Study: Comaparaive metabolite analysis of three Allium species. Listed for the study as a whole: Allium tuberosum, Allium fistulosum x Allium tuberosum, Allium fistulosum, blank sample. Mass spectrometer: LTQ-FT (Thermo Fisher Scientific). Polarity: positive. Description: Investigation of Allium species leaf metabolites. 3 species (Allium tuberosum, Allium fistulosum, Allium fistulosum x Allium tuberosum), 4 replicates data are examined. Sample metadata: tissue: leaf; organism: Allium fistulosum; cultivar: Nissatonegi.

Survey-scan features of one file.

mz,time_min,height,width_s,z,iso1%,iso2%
269.809,16.16,1.5e4,53,-,-,-
605.079,16.20,4.3e4,17,-,-,-
620.148,16.20,3.4e4,12,2,73,-
321.569,16.20,2.4e4,12,-,-,-
198.185,16.20,2.0e4,55,-,-,-
532.115,16.20,2.0e4,14,-,-,-
1026.327,16.20,1.9e4,14,-,-,-
546.236,16.20,1.9e4,8,-,-,-
698.249,16.23,1.1e5,18,1,31,-
487.165,16.23,7.1e4,18,-,-,-
266.233,16.23,4.0e4,14,-,-,-
734.134,16.23,3.1e4,16,-,-,-
224.186,16.23,1.9e4,52,-,-,-
368.075,16.26,3.7e4,10,-,-,-
470.356,16.29,1.6e4,48,-,-,-
668.238,16.33,1.8e4,11,-,-,-
1495.697,16.33,1.5e4,34,-,-,-
419.190,16.33,1.4e4,17,-,-,-
555.114,16.38,5.2e4,17,-,-,-
556.106,16.38,3.5e4,16,-,-,-
236.184,16.38,3.5e4,87,-,-,-
539.615,16.38,1.7e4,21,-,-,-
215.848,16.38,1.4e4,30,-,-,-
703.209,16.41,4.6e4,10,-,-,-
142.097,16.41,4.5e4,18,-,-,-
298.097,16.41,3.9e4,7,-,-,-
1119.723,16.41,3.2e4,101,-,-,-
231.064,16.41,2.9e4,9,-,-,-
424.066,16.41,2.3e4,12,-,-,-
342.175,16.44,7.6e4,12,-,-,-
325.149,16.44,5.6e4,14,-,-,-
425.073,16.44,4.6e4,10,-,-,-
420.095,16.44,3.6e4,12,-,-,-
666.317,16.44,3.1e4,9,-,-,-
544.108,16.44,2.4e4,12,-,-,-
702.203,16.44,2.2e4,12,-,-,-
933.422,16.44,1.6e4,10,-,-,-
972.484,16.47,1.6e4,11,-,-,-
666.631,16.50,1.4e4,12,-,-,-
224.012,16.56,5.7e4,11,-,-,-
376.028,16.59,2.0e4,69,-,-,-
497.271,16.59,1.9e4,7,-,-,-
269.813,16.59,1.6e4,50,-,-,-
732.269,16.62,8.7e4,16,1,42,-
715.243,16.62,4.4e4,14,-,-,-
373.128,16.62,3.0e4,13,-,-,-
405.598,16.65,5.6e4,14,-,-,-
235.176,16.65,1.5e4,66,-,-,-
812.419,16.65,1.4e4,21,-,-,-
698.249,16.68,2.1e4,11,-,-,-
539.623,16.71,1.9e4,23,-,-,-
529.184,16.71,1.8e4,9,-,-,-
380.032,16.74,1.0e5,61,1,22,14
469.353,16.74,4.8e4,269,-,-,-
487.165,16.74,2.1e4,14,-,-,-
609.290,16.77,5.9e4,257,-,-,-
558.918,16.77,1.4e4,22,-,-,-
428.120,16.88,1.6e4,13,-,-,-
467.088,16.90,2.9e4,9,-,-,-
378.025,16.90,1.5e4,121,-,-,-
266.232,16.93,4.1e4,57,-,-,-
307.168,16.95,5.7e4,9,-,-,-
142.097,16.95,4.5e4,36,-,-,-
609.258,16.95,3.8e4,222,-,-,-
444.092,16.98,4.2e4,9,-,-,-
294.264,16.98,2.2e4,26,-,-,-
1146.750,16.98,1.4e4,39,-,-,-
274.006,17.01,4.4e4,20,-,-,-
227.983,17.01,2.7e4,23,-,-,-
787.191,17.04,5.9e4,7,1,40,-
352.139,17.04,2.5e4,10,-,-,-
387.176,17.04,2.1e4,12,-,-,-
224.186,17.04,1.7e4,28,-,-,-
582.207,17.04,1.3e4,10,-,-,-
142.098,17.06,3.6e4,9,-,-,-
302.020,17.06,1.9e4,40,-,-,-
224.011,17.10,7.4e4,26,-,-,-
302.123,17.10,2.2e4,10,-,-,-
359.748,17.10,1.6e4,7,-,-,-
306.999,17.12,6.5e4,96,-,-,-
732.269,17.12,1.9e4,12,-,-,-
380.148,17.18,3.2e4,10,-,-,-
357.061,17.18,2.1e4,18,-,-,-
558.584,17.18,1.8e4,17,-,-,-
246.123,17.20,8.9e4,7,-,-,-
386.015,17.20,4.9e4,22,-,-,-
241.074,17.20,4.4e4,17,-,-,-
427.041,17.20,2.1e4,33,-,-,-
282.101,17.20,1.9e4,8,-,-,-
324.069,17.20,1.6e4,15,-,-,-
307.999,17.20,1.4e4,15,-,-,-
527.259,17.23,7.2e4,7,-,-,-
607.264,17.23,1.9e4,17,-,-,-
667.850,17.26,4.5e4,12,-,-,-
241.075,17.26,4.4e4,15,-,-,-
885.312,17.26,2.9e4,8,-,-,-
315.093,17.26,2.6e4,11,-,-,-
223.470,17.26,1.7e4,11,-,-,-
387.104,17.29,4.3e4,8,-,-,-
812.417,17.29,1.7e4,23,-,-,-
380.032,17.32,9.6e4,28,-,-,-
644.123,17.32,5.2e4,17,-,-,-
205.099,17.34,5.9e4,7,-,-,-
810.875,17.34,3.3e4,355,-,-,-
811.379,17.34,1.6e4,10,-,-,-
693.249,17.40,6.1e4,9,-,-,-
291.101,17.40,2.2e4,9,-,-,-
540.946,17.43,2.9e4,31,-,-,-
530.242,17.46,8.4e4,9,-,-,-
487.166,17.52,7.4e4,15,-,-,-
810.877,17.52,2.4e4,26,-,-,-
612.151,17.52,2.4e4,11,-,-,-
506.174,17.52,2.2e4,17,-,-,-
506.194,17.55,5.6e4,15,-,-,-
773.213,17.55,4.1e4,8,-,-,-
489.160,17.55,4.0e4,13,-,-,-
506.170,17.55,2.1e4,15,-,-,-
390.106,17.58,8.1e4,13,-,-,-
634.183,17.58,8.1e4,11,2,84,-
589.085,17.58,7.3e4,17,-,-,-
708.120,17.58,6.6e4,17,-,-,-
292.557,17.58,6.2e4,15,-,-,-
1054.491,17.58,6.1e4,17,2,87,-
542.072,17.58,5.9e4,17,-,-,-
1004.273,17.58,5.8e4,11,-,-,-
609.291,17.58,5.7e4,48,1,26,-
1097.435,17.58,5.3e4,13,1,58,-
813.266,17.58,4.7e4,9,-,-,-
142.097,17.58,4.3e4,31,-,-,-
977.314,17.58,3.3e4,7,-,-,-
878.260,17.58,3.1e4,9,-,-,-
1030.225,17.58,2.7e4,11,1,75,-
195.088,17.58,2.5e4,60,-,-,-
588.077,17.58,1.9e4,11,-,-,-
444.093,17.62,7.1e4,19,-,-,-
207.570,17.62,2.4e4,17,-,-,-
456.093,17.62,2.2e4,13,-,-,-
628.195,17.65,2.9e4,64,-,-,-
142.097,17.68,4.9e4,11,-,-,-
1118.723,17.68,4.8e4,52,-,-,-
483.197,17.68,3.3e4,7,-,-,-
236.185,17.68,3.0e4,9,-,-,-
470.357,17.68,1.6e4,29,-,-,-
545.197,17.71,5.0e4,17,-,-,-
818.271,17.74,4.1e4,13,1,52,-
249.206,17.77,3.4e4,48,-,-,-
1273.325,17.77,3.2e4,13,-,-,-
1132.934,17.80,6.9e4,15,-,-,-
224.012,17.80,5.9e4,24,-,-,-
1294.922,17.80,3.2e4,9,-,-,-
591.170,17.80,2.7e4,11,-,-,-
1294.782,17.80,2.4e4,9,-,-,-
610.295,17.80,1.9e4,9,-,-,-
419.441,17.80,1.8e4,20,-,-,-
586.083,17.83,8.1e4,17,-,-,-
365.138,17.83,4.9e4,13,-,-,-
1132.557,17.83,3.6e4,15,2,177,-
1132.809,17.83,3.5e4,13,-,-,-
1132.684,17.83,2.4e4,19,2,191,-
1294.638,17.83,2.4e4,15,-,-,-
801.245,17.83,2.2e4,13,-,-,-
810.449,17.83,1.5e4,39,-,-,-
528.171,17.86,6.0e4,17,-,-,-
307.562,17.89,9.4e4,17,-,-,-
738.132,17.92,8.6e4,19,1,27,-
620.099,17.92,3.4e4,9,-,-,-
320.089,17.92,2.1e4,14,-,-,-
572.083,17.95,1.1e5,17,-,-,-
1054.395,17.95,4.8e4,10,-,-,-
1128.450,17.95,4.6e4,20,-,-,-
1143.307,17.95,3.6e4,8,-,-,-
536.215,17.95,3.1e4,17,-,-,-
1054.239,17.95,1.7e4,10,-,-,-
142.097,17.99,5.0e4,25,-,-,-
618.089,17.99,3.7e4,20,-,-,-
811.274,17.99,3.7e4,12,-,-,-
308.064,17.99,3.3e4,14,-,-,-
1056.814,17.99,2.6e4,10,-,-,-
557.128,17.99,2.0e4,14,-,-,-
376.030,17.99,1.9e4,30,-,-,-
650.266,17.99,1.5e4,14,-,-,-
619.097,18.02,1.0e5,19,1,32,-
805.198,18.02,1.0e5,12,2,67,-
667.230,18.02,7.2e4,12,-,-,-
1090.249,18.02,7.1e4,14,1,61,21
545.632,18.02,5.7e4,12,2,90,-
1063.795,18.02,5.0e4,12,-,-,-
538.145,18.02,4.6e4,12,-,-,-
537.193,18.02,4.3e4,16,1,52,-
1070.502,18.02,4.1e4,17,-,-,-
1167.388,18.02,3.9e4,8,-,-,-
564.230,18.02,3.0e4,14,-,-,-
610.272,18.02,2.3e4,13,-,-,-
480.157,18.02,2.1e4,71,-,-,-
328.070,18.02,1.6e4,12,-,-,-
1323.380,18.05,1.0e5,12,2,115,-
973.327,18.05,8.1e4,12,1,50,-
1127.447,18.05,7.5e4,17,-,-,-
1064.267,18.05,5.8e4,12,2,73,-
649.231,18.05,5.2e4,12,-,-,-
545.133,18.05,5.0e4,14,-,-,-
142.098,18.05,4.5e4,21,-,-,-
1069.499,18.05,4.4e4,17,2,156,-
804.708,18.05,3.9e4,12,-,-,-
804.216,18.05,3.3e4,12,2,128,-
519.162,18.05,2.4e4,12,-,-,-
382.029,18.05,2.2e4,41,-,-,-
546.148,18.05,2.2e4,10,-,-,-
806.703,18.05,2.0e4,10,-,-,-
376.032,18.05,2.0e4,25,-,-,-
555.175,18.05,1.6e4,12,-,-,-
380.037,18.05,1.3e4,19,-,-,-
328.577,18.08,8.1e4,20,-,-,-
1037.308,18.08,7.8e4,12,1,36,-
797.228,18.08,4.0e4,14,-,-,-
1056.310,18.08,2.9e4,12,-,-,-
1101.770,18.08,2.8e4,12,-,-,-
805.137,18.08,1.7e4,10,-,-,-
1111.313,18.12,3.2e4,15,-,-,-
843.189,18.12,2.3e4,10,-,-,-
294.264,18.12,2.3e4,42,-,-,-
1111.244,18.15,6.6e4,8,-,-,-
655.626,18.19,4.2e4,9,-,-,-
1284.799,18.23,6.2e4,9,-,-,-
1311.254,18.23,6.0e4,9,-,-,-
673.152,18.23,2.8e4,11,-,-,-
1272.343,18.26,7.1e4,9,2,124,-
249.206,18.26,3.9e4,45,-,-,-
644.125,18.30,9.0e4,36,1,25,-
790.241,18.30,7.1e4,9,1,30,-
377.041,18.30,5.0e4,175,-,-,-
414.070,18.30,4.9e4,9,-,-,-
315.093,18.33,1.4e4,18,-,-,-
1314.304,18.37,9.9e4,8,2,80,-
487.192,18.37,7.3e4,8,-,-,-
963.240,18.37,5.9e4,11,1,53,-
1341.265,18.37,5.7e4,12,1,69,-
1295.860,18.37,5.3e4,10,2,131,-
142.097,18.37,5.0e4,18,-,-,-
670.631,18.37,3.9e4,13,-,-,-
1289.400,18.37,2.2e4,12,-,-,-
1304.374,18.40,5.8e4,12,1,67,-
472.124,18.40,4.3e4,12,-,-,-
512.270,18.44,8.1e4,8,-,-,-
324.207,18.44,1.3e4,24,-,-,-
540.946,18.47,2.5e4,35,-,-,-
1132.685,18.47,2.1e4,26,-,-,-
470.093,18.50,3.8e4,11,-,-,-
470.120,18.50,3.1e4,9,1,49,-
810.934,18.50,2.8e4,79,-,-,-
1215.893,18.50,2.6e4,17,-,-,-
1495.703,18.50,2.2e4,15,-,-,-
1132.810,18.52,3.5e4,31,-,-,-
1133.060,18.55,4.5e4,17,-,-,-
1042.337,18.55,3.3e4,9,-,-,-
1042.197,18.55,3.0e4,21,-,-,-
469.353,18.55,2.1e4,13,-,-,-
224.012,18.58,6.0e4,61,-,-,-
1215.225,18.58,5.9e4,11,-,-,-
1042.052,18.58,3.8e4,18,-,-,-
540.612,18.58,3.7e4,23,-,-,-
1132.935,18.58,2.8e4,36,-,-,-
1215.060,18.58,2.7e4,11,3,190,-
427.041,18.58,2.2e4,15,-,-,-
810.880,18.58,2.1e4,48,-,-,-
378.025,18.58,2.1e4,31,-,-,-
530.242,18.61,5.6e4,11,-,-,-
1041.766,18.61,4.0e4,9,-,-,-
1215.558,18.61,3.3e4,15,-,-,-
1136.686,18.61,3.0e4,12,-,-,-
1041.624,18.64,3.5e4,12,-,-,-
1133.312,18.64,3.2e4,6,-,-,-
1215.729,18.64,2.5e4,16,-,-,-
227.983,18.64,2.1e4,78,-,-,-
241.074,18.64,1.8e4,15,-,-,-
609.311,18.64,1.5e4,19,-,-,-
1149.705,18.68,2.8e4,15,2,212,-
1148.194,18.71,4.7e4,17,-,-,-
657.625,18.71,4.0e4,15,2,75,-
1121.742,18.75,8.4e4,15,-,-,-
1095.152,18.75,7.1e4,17,1,42,-
1131.565,18.75,2.7e4,13,-,-,-
1121.243,18.75,2.3e4,11,-,-,-
1095.111,18.75,2.2e4,23,-,-,-
1115.259,18.75,2.0e4,11,-,-,-
352.197,18.75,1.7e4,14,-,-,-
1095.083,18.75,1.5e4,13,3,102,-
933.230,18.79,5.6e4,15,1,46,-
142.097,18.79,5.0e4,23,-,-,-
1114.257,18.79,2.9e4,11,2,68,-
241.074,18.79,2.4e4,9,-,-,-
1103.767,18.79,2.3e4,13,2,137,-
376.029,18.79,1.9e4,69,-,-,-
1148.701,18.79,1.8e4,13,-,-,-
1103.799,18.82,8.7e4,15,2,104,-
472.124,18.82,5.8e4,21,-,-,-
574.107,18.82,2.9e4,13,-,-,-
224.186,18.82,2.9e4,17,-,-,-
567.119,18.82,2.9e4,17,-,-,-
1098.327,18.82,1.6e4,13,-,-,-
1095.353,18.85,6.1e4,19,1,67,-
266.233,18.85,5.7e4,99,-,-,-
1095.757,18.85,5.6e4,15,-,-,-
1095.385,18.85,2.8e4,17,1,74,-
381.035,18.85,2.8e4,30,-,-,-
1112.278,18.85,2.3e4,12,-,-,-
379.038,18.89,5.7e4,234,-,-,-
1118.801,18.89,2.9e4,14,2,117,-
241.074,18.89,2.2e4,8,-,-,-
1137.249,18.92,1.1e5,10,2,92,-
1110.290,18.92,7.8e4,10,2,104,-
224.012,18.92,5.2e4,10,-,-,-
503.191,18.92,4.9e4,8,-,-,-
729.236,18.92,3.2e4,12,-,-,-
1136.747,18.92,3.2e4,8,-,-,-
376.042,18.92,3.1e4,23,-,-,-
1081.307,18.92,1.6e4,15,-,-,-
1152.253,18.96,5.3e4,10,2,86,-
142.098,18.96,5.2e4,12,-,-,-
616.242,18.99,8.0e4,8,-,-,-
1142.320,18.99,6.9e4,12,1,59,-
1179.212,18.99,5.4e4,10,-,-,-
1111.316,18.99,3.3e4,8,-,-,-
559.111,18.99,1.6e4,18,-,-,-
1125.363,19.02,2.3e4,14,-,-,-
306.999,19.05,4.9e4,33,-,-,-
195.088,19.05,2.3e4,51,-,-,-
373.128,19.09,5.3e4,14,-,-,-
570.218,19.09,5.3e4,21,1,38,-
142.098,19.09,4.0e4,10,-,-,-
653.117,19.09,2.8e4,14,-,-,-
345.086,19.09,2.3e4,10,-,-,-
810.449,19.09,1.9e4,49,-,-,-
367.232,19.12,8.5e4,6,-,-,-
224.012,19.16,6.8e4,19,-,-,-
306.999,19.22,5.8e4,131,-,-,-
1495.706,19.22,1.9e4,21,-,-,-
810.934,19.25,2.8e4,45,-,-,-
376.042,19.25,2.5e4,5,-,-,-
1119.725,19.28,3.8e4,66,-,-,-
494.039,19.28,1.7e4,19,-,-,-
263.098,19.31,5.5e4,11,-,-,-
625.140,19.31,3.0e4,11,-,-,-
406.248,19.31,2.9e4,11,-,-,-
483.155,19.34,6.8e4,9,-,-,-
469.353,19.34,4.7e4,38,-,-,-
1004.520,19.34,3.5e4,8,2,138,-
611.287,19.37,4.1e4,86,-,-,-
608.177,19.37,2.8e4,11,-,-,-
380.094,19.37,2.2e4,7,-,-,-
195.088,19.37,1.8e4,11,-,-,-
1146.751,19.37,1.7e4,20,-,-,-
142.097,19.40,5.5e4,44,-,-,-
773.214,19.40,2.8e4,15,-,-,-
224.012,19.47,5.6e4,13,-,-,-
470.357,19.47,1.5e4,33,-,-,-
577.173,19.50,2.5e4,7,-,-,-
576.077,19.53,4.3e4,11,-,-,-
384.077,19.53,4.1e4,7,-,-,-
528.150,19.53,3.5e4,26,-,-,-
713.228,19.53,2.9e4,7,-,-,-
247.049,19.53,2.6e4,11,-,-,-
357.118,19.53,2.2e4,9,-,-,-
560.102,19.53,2.0e4,20,-,-,-
965.391,19.53,1.9e4,7,-,-,-
374.144,19.56,1.1e5,13,1,21,-
267.562,19.56,5.0e4,11,-,-,-
616.242,19.58,1.1e5,11,1,40,-
1120.731,19.58,1.5e4,20,-,-,-
262.091,19.61,6.8e4,10,-,-,-
618.055,19.61,3.8e4,12,-,-,-
224.012,19.65,7.2e4,14,-,-,-
606.161,19.65,6.2e4,11,-,-,-
487.126,19.65,3.8e4,16,-,-,-
1004.014,19.65,2.1e4,14,2,132,-
357.061,19.67,2.7e4,72,-,-,-
610.294,19.70,2.8e4,97,-,-,-
367.233,19.73,5.6e4,8,-,-,-
811.437,19.73,1.9e4,45,-,-,-
746.320,19.76,7.3e4,8,-,-,-
480.019,19.76,4.8e4,6,-,-,-
475.041,19.76,4.5e4,6,-,-,-
599.054,19.76,4.2e4,6,-,-,-
236.184,19.76,3.3e4,24,-,-,-
267.562,19.76,2.6e4,8,-,-,-
142.097,19.78,6.3e4,11,-,-,-
811.379,19.78,1.9e4,26,-,-,-
380.043,19.78,1.4e4,17,-,-,-
391.284,19.81,2.1e4,25,-,-,-
990.250,19.83,1.1e5,9,1,47,-
432.150,19.83,3.3e4,6,-,-,-
412.121,19.86,1.0e5,16,-,-,-
291.174,19.88,5.5e4,6,-,-,-
818.413,19.88,2.2e4,56,-,-,-
227.983,19.88,1.4e4,9,-,-,-
1221.314,19.90,8.9e4,6,1,62,-
353.557,19.90,7.2e4,8,2,37,-
711.086,19.90,6.9e4,10,-,-,-
374.070,19.90,6.3e4,9,2,29,-
612.174,19.90,5.1e4,9,-,-,-
